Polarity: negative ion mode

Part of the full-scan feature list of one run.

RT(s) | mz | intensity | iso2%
409 | 141.865 | 6.1e0 | -
411 | 103.921 | 1.2e1 | -
411 | 114.932 | 7.4e0 | -
411 | 444.138 | 3.5e1 | -
411 | 146.940 | 1.9e1 | -
411 | 134.990 | 1.3e1 | -
412 | 479.245 | 2.7e1 | -
413 | 100.934 | 1.3e1 | -
413 | 102.949 | 2.7e1 | -
413 | 151.876 | 3.0e0 | -
414 | 183.009 | 1.2e1 | -
414 | 145.929 | 1.3e1 | -
414 | 172.874 | 5.6e0 | -
415 | 605.326 | 7.1e0 | -
415 | 262.854 | 6.1e0 | -
416 | 101.942 | 9.5e0 | -
416 | 157.862 | 4.1e0 | -
417 | 125.871 | 2.1e1 | -
417 | 137.009 | 4.1e1 | -
417 | 150.913 | 4.1e0 | -
418 | 117.931 | 1.6e1 | -
418 | 100.929 | 1.2e1 | -
418 | 217.862 | 1.2e1 | -
418 | 178.972 | 9.1e0 | -
419 | 118.928 | 8.1e0 | -
420 | 206.973 | 2.2e1 | -
421 | 127.868 | 1.3e1 | -
421 | 101.939 | 1.0e1 | -
422 | 543.306 | 7.1e0 | -
422 | 215.867 | 6.1e0 | -
422 | 146.892 | 4.1e0 | -
422 | 118.996 | 6.1e0 | -
423 | 174.882 | 8.7e0 | -
423 | 146.937 | 1.5e1 | -
424 | 127.871 | 1.3e1 | -
424 | 128.875 | 5.1e0 | -
425 | 117.926 | 1.1e1 | -
426 | 134.987 | 1.3e1 | -
426 | 217.863 | 8.2e0 | -
426 | 112.982 | 7.1e0 | -
426 | 125.872 | 2.1e1 | -
427 | 206.970 | 2.4e1 | -
427 | 125.928 | 5.2e0 | -
428 | 102.946 | 2.8e1 | -
428 | 103.921 | 1.5e1 | -
428 | 229.018 | 4.1e0 | -
428 | 146.935 | 1.3e1 | -
429 | 174.879 | 8.3e0 | -
429 | 161.854 | 8.1e0 | -
429 | 134.895 | 8.1e0 | -
430 | 100.932 | 2.0e1 | -
430 | 601.297 | 4.1e0 | -
430 | 135.895 | 6.3e0 | -
431 | 162.983 | 1.3e1 | -
431 | 114.931 | 9.0e0 | -
431 | 157.872 | 8.1e0 | -
432 | 205.837 | 1.0e1 | -
433 | 112.987 | 7.9e0 | -
434 | 173.869 | 1.7e1 | -
434 | 127.868 | 1.5e1 | -
434 | 218.865 | 1.3e1 | -
435 | 100.928 | 1.6e1 | -
436 | 125.872 | 1.9e1 | -
436 | 206.973 | 1.6e1 | -
436 | 112.984 | 6.1e0 | -
436 | 104.930 | 5.1e0 | -
437 | 115.920 | 2.5e1 | -
437 | 173.867 | 1.1e1 | -
437 | 379.783 | 5.1e0 | -
437 | 145.929 | 1.4e1 | -
438 | 144.922 | 1.3e1 | -
438 | 172.872 | 9.0e0 | -
438 | 170.839 | 6.1e0 | -
439 | 242.175 | 2.1e1 | -
439 | 146.934 | 1.7e1 | -
440 | 162.983 | 1.5e1 | -
440 | 100.935 | 1.4e1 | -
440 | 178.976 | 1.0e1 | -
441 | 188.866 | 4.1e0 | -
441 | 112.988 | 5.1e0 | -
441 | 174.828 | 4.1e0 | -
442 | 352.856 | 1.0e1 | -
442 | 178.976 | 1.0e1 | -
443 | 127.870 | 1.6e1 | -
443 | 118.994 | 7.1e0 | -
443 | 187.851 | 5.7e0 | -
443 | 157.861 | 3.5e0 | -
444 | 125.924 | 8.9e0 | -
444 | 103.922 | 1.8e1 | -
444 | 117.929 | 1.6e1 | -
444 | 134.891 | 1.2e1 | -
445 | 102.948 | 2.8e1 | -
445 | 118.922 | 1.1e1 | -
445 | 122.893 | 9.1e0 | -
445 | 172.867 | 6.1e0 | -
445 | 123.904 | 6.1e0 | -
446 | 134.993 | 1.0e1 | -
447 | 164.845 | 6.6e0 | -
448 | 127.868 | 1.7e1 | -
449 | 136.899 | 5.1e0 | -
449 | 145.927 | 1.4e1 | -
449 | 118.991 | 8.1e0 | -
450 | 125.876 | 2.5e1 | -
450 | 190.877 | 5.1e0 | -
450 | 458.141 | 1.5e1 | -
450 | 101.935 | 9.1e0 | -
451 | 218.868 | 9.1e0 | -
452 | 118.931 | 9.1e0 | -
452 | 135.902 | 9.1e0 | -
452 | 263.861 | 5.1e0 | -
452 | 160.838 | 1.2e1 | -
452 | 173.868 | 8.1e0 | -
452 | 128.931 | 5.1e0 | -
452 | 143.868 | 3.0e0 | -
453 | 148.897 | 4.1e0 | -
453 | 105.939 | 4.1e0 | -
453 | 112.978 | 6.3e0 | -
456 | 100.932 | 1.8e1 | -
456 | 118.992 | 7.0e0 | -
456 | 115.920 | 4.0e1 | -
456 | 112.986 | 8.1e0 | -
456 | 160.933 | 3.6e0 | -
457 | 117.925 | 1.4e1 | -
457 | 117.929 | 1.5e1 | -
457 | 127.872 | 1.5e1 | -
457 | 174.870 | 9.1e0 | -
457 | 159.868 | 7.1e0 | -
457 | 118.935 | 6.1e0 | -
458 | 145.932 | 1.5e1 | -
458 | 144.924 | 1.3e1 | -
458 | 206.972 | 2.1e1 | -
459 | 103.917 | 1.3e1 | -
459 | 183.016 | 1.3e1 | -
459 | 137.005 | 3.9e1 | -
459 | 170.868 | 3.8e0 | -
461 | 114.940 | 9.1e0 | -
461 | 134.890 | 1.1e1 | -
461 | 165.896 | 6.1e0 | -
461 | 129.878 | 4.1e0 | -
462 | 100.931 | 1.9e1 | -
462 | 178.976 | 1.3e1 | -
462 | 207.833 | 8.1e0 | -
462 | 112.985 | 5.1e0 | -
462 | 218.870 | 1.0e1 | -
462 | 137.900 | 5.1e0 | -
463 | 125.874 | 2.8e1 | -
463 | 190.925 | 8.5e0 | -
463 | 159.857 | 6.1e0 | -
463 | 126.885 | 4.1e0 | -
464 | 144.917 | 1.0e1 | -
464 | 172.868 | 9.7e0 | -
465 | 100.936 | 1.5e1 | -
465 | 114.934 | 1.3e1 | -
465 | 103.921 | 1.6e1 | -
465 | 199.804 | 5.1e0 | -
466 | 173.867 | 1.4e1 | -
466 | 183.010 | 1.3e1 | -
466 | 162.837 | 1.0e1 | -
467 | 200.853 | 5.1e0 | -
467 | 129.932 | 3.0e0 | -
467 | 137.007 | 4.1e1 | -
467 | 103.917 | 1.5e1 | -
467 | 134.986 | 1.1e1 | -
467 | 153.875 | 3.0e0 | -
468 | 117.923 | 1.7e1 | -
468 | 206.974 | 1.9e1 | -
468 | 112.985 | 7.1e0 | -
469 | 146.938 | 1.6e1 | -
469 | 469.771 | 7.1e0 | -
470 | 563.119 | 6.1e0 | -
470 | 197.811 | 4.1e0 | -
471 | 122.892 | 6.8e0 | -
472 | 114.935 | 1.2e1 | -
472 | 178.977 | 8.1e0 | -
472 | 153.874 | 6.6e0 | -
473 | 216.859 | 7.1e0 | -
474 | 102.948 | 3.0e1 | -
474 | 199.850 | 8.1e0 | -
474 | 118.988 | 7.1e0 | -
475 | 159.862 | 5.1e0 | -
476 | 100.933 | 2.4e1 | -
476 | 183.016 | 1.4e1 | -
476 | 103.917 | 9.1e0 | -
476 | 170.830 | 8.1e0 | -
477 | 144.921 | 1.4e1 | -
477 | 143.866 | 5.1e0 | -
477 | 171.893 | 6.1e0 | -
478 | 262.861 | 1.0e1 | -
478 | 163.850 | 5.3e0 | -
480 | 563.098 | 4.2e1 | -
480 | 115.919 | 4.0e1 | -
480 | 534.130 | 9.6e0 | -
480 | 565.112 | 6.1e0 | -
480 | 122.898 | 6.1e0 | -
481 | 172.830 | 8.7e0 | -
482 | 125.875 | 2.4e1 | -
483 | 178.975 | 1.2e1 | -
483 | 217.865 | 1.1e1 | -
483 | 180.861 | 7.1e0 | -
484 | 125.872 | 3.0e1 | -
484 | 144.919 | 1.6e1 | -
484 | 103.917 | 1.2e1 | -
484 | 476.098 | 9.1e0 | -
484 | 379.793 | 4.2e0 | -
484 | 123.901 | 4.1e0 | -
485 | 127.872 | 2.0e1 | -
485 | 172.836 | 9.5e0 | -
485 | 178.848 | 6.1e0 | -
487 | 102.948 | 2.8e1 | -
487 | 206.969 | 1.8e1 | -
487 | 145.928 | 1.4e1 | -
488 | 162.982 | 1.2e1 | -
489 | 262.856 | 9.1e0 | -
490 | 134.986 | 1.1e1 | -
490 | 168.837 | 6.1e0 | -
490 | 633.999 | 6.1e0 | -
490 | 122.896 | 7.8e0 | -
491 | 117.931 | 1.7e1 | -
491 | 117.926 | 1.8e1 | -
492 | 102.945 | 2.7e1 | -
492 | 183.008 | 1.7e1 | -
492 | 215.868 | 1.1e1 | -
492 | 141.869 | 7.1e0 | -
492 | 118.993 | 6.1e0 | -
493 | 173.872 | 1.1e1 | -
493 | 562.099 | 2.2e1 | -
493 | 104.924 | 5.1e0 | -
494 | 102.949 | 2.9e1 | -
494 | 152.905 | 4.1e0 | -
494 | 127.871 | 2.5e1 | -
494 | 146.936 | 1.1e1 | -
494 | 162.980 | 1.0e1 | -
495 | 187.980 | 8.1e0 | -
495 | 125.875 | 3.1e1 | -
495 | 161.864 | 1.4e1 | -
495 | 103.922 | 1.4e1 | -
496 | 114.937 | 9.1e0 | -
496 | 215.864 | 6.1e0 | -
497 | 146.942 | 1.5e1 | -
498 | 206.972 | 1.8e1 | -
498 | 129.873 | 7.1e0 | -
498 | 163.859 | 9.1e0 | -
499 | 155.863 | 5.1e0 | -
499 | 135.898 | 1.3e1 | -
499 | 343.806 | 3.0e0 | -
500 | 183.013 | 1.2e1 | -
500 | 200.858 | 6.1e0 | -
500 | 469.767 | 3.0e0 | -
500 | 100.930 | 2.6e1 | -
500 | 161.860 | 1.0e1 | -
501 | 186.887 | 6.1e0 | -
502 | 160.840 | 1.3e1 | -
502 | 125.927 | 1.2e1 | -
502 | 178.975 | 1.0e1 | -
502 | 207.835 | 8.1e0 | -
502 | 195.817 | 9.5e0 | -
502 | 157.866 | 8.1e0 | -
503 | 127.869 | 2.3e1 | -
504 | 172.827 | 7.1e0 | -
504 | 130.883 | 4.1e0 | -
505 | 177.843 | 7.3e0 | -
505 | 199.847 | 8.2e0 | -
507 | 160.844 | 1.4e1 | -
507 | 135.898 | 9.2e0 | -
507 | 511.239 | 8.1e0 | -
507 | 129.866 | 5.1e0 | -
508 | 134.986 | 7.5e0 | -
508 | 179.842 | 3.0e0 | -
508 | 141.869 | 1.1e1 | -
509 | 125.871 | 3.1e1 | -
509 | 103.917 | 2.0e1 | -
509 | 171.933 | 5.2e0 | -
509 | 162.988 | 8.7e0 | -
510 | 134.982 | 1.1e1 | -
510 | 186.885 | 5.1e0 | -
510 | 114.935 | 1.2e1 | -
510 | 144.916 | 1.1e1 | -
510 | 122.894 | 7.1e0 | -
510 | 175.874 | 4.1e0 | -
510 | 127.915 | 3.0e0 | -
510 | 151.875 | 3.0e0 | -
511 | 136.893 | 9.4e0 | -
511 | 146.940 | 1.6e1 | -
511 | 160.838 | 1.1e1 | -
512 | 183.011 | 1.6e1 | -
512 | 128.926 | 5.1e0 | -
512 | 127.872 | 2.2e1 | -
512 | 379.779 | 5.1e0 | -
513 | 127.868 | 2.3e1 | -
513 | 134.891 | 1.6e1 | -
513 | 178.972 | 1.5e1 | -
513 | 199.803 | 7.7e0 | -
514 | 114.928 | 9.4e0 | -
514 | 218.867 | 9.1e0 | -
514 | 112.983 | 6.1e0 | -
514 | 617.701 | 4.1e0 | -
515 | 102.947 | 3.1e1 | -
515 | 117.928 | 1.7e1 | -
516 | 172.829 | 8.9e0 | -
516 | 208.827 | 5.1e0 | -
516 | 311.161 | 4.1e0 | -
517 | 134.984 | 1.4e1 | -
518 | 187.853 | 8.1e0 | -
518 | 118.992 | 6.9e0 | -
519 | 197.803 | 1.5e1 | -
519 | 118.996 | 6.1e0 | -
519 | 270.797 | 4.1e0 | -
520 | 117.924 | 1.6e1 | -
520 | 146.937 | 1.3e1 | -
520 | 122.891 | 7.1e0 | -
520 | 168.987 | 4.1e0 | -
520 | 100.930 | 2.5e1 | -
520 | 160.842 | 1.4e1 | -
520 | 197.807 | 1.2e1 | -
520 | 168.834 | 1.0e1 | -
521 | 137.006 | 3.2e1 | -
521 | 103.921 | 1.3e1 | -
521 | 136.883 | 6.7e0 | -
521 | 177.842 | 5.1e0 | -
522 | 115.921 | 3.4e1 | -
522 | 173.870 | 1.7e1 | -
522 | 162.980 | 1.5e1 | -
522 | 129.871 | 8.1e0 | -
523 | 134.894 | 1.2e1 | -
523 | 206.970 | 1.8e1 | -
523 | 170.833 | 1.0e1 | -
524 | 115.917 | 3.6e1 | -
524 | 112.986 | 7.1e0 | -
524 | 150.910 | 5.6e0 | -
524 | 157.864 | 3.0e0 | -
525 | 589.326 | 2.0e0 | -
526 | 127.869 | 2.3e1 | -
526 | 173.874 | 1.2e1 | -
526 | 126.933 | 5.1e0 | -
526 | 144.922 | 1.2e1 | -
526 | 168.982 | 4.1e0 | -
526 | 287.777 | 3.0e0 | -
527 | 102.950 | 2.6e1 | -
527 | 142.935 | 3.0e0 | -
528 | 183.011 | 1.2e1 | -
528 | 821.551 | 3.0e0 | -
528 | 187.861 | 3.0e0 | -
528 | 137.006 | 4.1e1 | -
529 | 134.985 | 9.7e0 | -
529 | 151.921 | 4.1e0 | -
529 | 152.898 | 5.1e0 | -
529 | 168.982 | 4.1e0 | -
529 | 132.901 | 3.0e0 | -
530 | 102.946 | 2.4e1 | -
530 | 188.845 | 5.1e0 | -
531 | 118.999 | 5.8e0 | -
531 | 100.933 | 2.4e1 | -
532 | 125.873 | 3.5e1 | -
532 | 134.894 | 1.2e1 | -
533 | 122.893 | 1.2e1 | -
533 | 447.124 | 1.2e1 | -
533 | 206.966 | 1.9e1 | -
533 | 172.832 | 7.8e0 | -
533 | 104.924 | 4.3e0 | -
534 | 102.950 | 2.8e1 | -
534 | 146.938 | 1.5e1 | -
535 | 339.204 | 6.1e0 | -
535 | 117.926 | 1.9e1 | -
535 | 145.931 | 1.3e1 | -
535 | 195.805 | 8.6e0 | -
536 | 146.933 | 1.4e1 | -
536 | 144.920 | 1.6e1 | -
537 | 676.002 | 1.2e1 | -
537 | 197.806 | 8.3e0 | -
537 | 532.091 | 2.2e1 | -
537 | 585.010 | 1.2e1 | -
537 | 262.855 | 1.2e1 | -
537 | 101.941 | 7.1e0 | -
538 | 520.049 | 3.4e1 | -
538 | 117.929 | 2.5e1 | -
539 | 100.933 | 2.3e1 | -
539 | 183.016 | 1.3e1 | -
539 | 118.987 | 7.0e0 | -
539 | 646.995 | 2.1e1 | -
539 | 528.079 | 1.9e1 | -
539 | 521.069 | 7.1e0 | -
539 | 630.015 | 6.3e0 | -
539 | 141.867 | 5.1e0 | -
540 | 174.874 | 1.3e1 | -
540 | 113.932 | 6.1e0 | -
542 | 102.945 | 2.5e1 | -
542 | 187.846 | 1.1e1 | -
543 | 197.806 | 8.4e0 | -
543 | 123.909 | 6.0e0 | -
543 | 137.009 | 3.7e1 | -
543 | 206.969 | 1.9e1 | -
543 | 118.989 | 1.2e1 | -
543 | 217.858 | 1.1e1 | -
544 | 511.082 | 2.0e1 | -
544 | 145.927 | 1.3e1 | -
544 | 125.871 | 2.5e1 | -
545 | 128.928 | 6.1e0 | -
545 | 325.175 | 5.1e0 | -
545 | 536.049 | 4.1e0 | -
546 | 368.975 | 1.5e1 | -
